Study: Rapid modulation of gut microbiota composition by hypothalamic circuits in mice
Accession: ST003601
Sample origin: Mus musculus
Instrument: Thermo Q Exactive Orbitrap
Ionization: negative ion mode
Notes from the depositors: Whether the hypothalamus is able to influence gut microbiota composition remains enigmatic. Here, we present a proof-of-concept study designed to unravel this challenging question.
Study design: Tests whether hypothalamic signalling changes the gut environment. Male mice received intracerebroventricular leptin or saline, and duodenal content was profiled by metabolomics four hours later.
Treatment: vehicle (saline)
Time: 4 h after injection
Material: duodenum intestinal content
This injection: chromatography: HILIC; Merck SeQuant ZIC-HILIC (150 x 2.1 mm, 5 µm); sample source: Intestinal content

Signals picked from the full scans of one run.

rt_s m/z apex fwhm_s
1636 173.0941 3.3e4 61
1639 68.9958 6.2e5 29
1639 166.8341 2.2e5 257
1639 182.9809 1.7e5 112
1639 193.8548 5.2e4 173
1639 295.2279 4.0e4 176
1639 135.0520 3.0e4 26
1643 91.0277 3.1e5 58
1643 210.9321 1.0e5 160
1643 61.9861 7.1e4 35
1643 91.0190 5.7e4 141
1643 202.9298 3.6e4 102
1643 156.0678 3.5e4 26
1646 347.8611 9.4e4 109
1646 237.9506 6.7e4 64
1646 182.8976 6.2e4 61
1646 94.0121 5.4e4 170
1646 182.9228 5.4e4 103
1646 467.3015 5.2e4 183
1646 132.0314 4.9e4 58
1646 191.9303 4.0e4 29
1646 118.0241 4.0e4 45
1646 147.9714 3.6e4 42
1646 134.8959 2.7e4 26
1649 231.9438 7.1e5 218
1649 161.8436 2.2e5 263
1649 182.9979 2.2e5 58
1649 220.8735 9.1e4 100
1649 146.9732 8.8e4 138
1649 146.0294 4.9e4 193
1649 162.9137 3.7e4 29
1649 195.8771 3.6e4 51
1649 177.9139 3.2e4 39
1649 201.9068 3.2e4 29
1649 208.0547 3.1e4 29
1652 303.0835 1.2e5 202
1652 291.8991 8.8e4 141
1652 322.8390 8.1e4 84
1652 187.8539 7.2e4 116
1652 162.8951 5.9e4 39
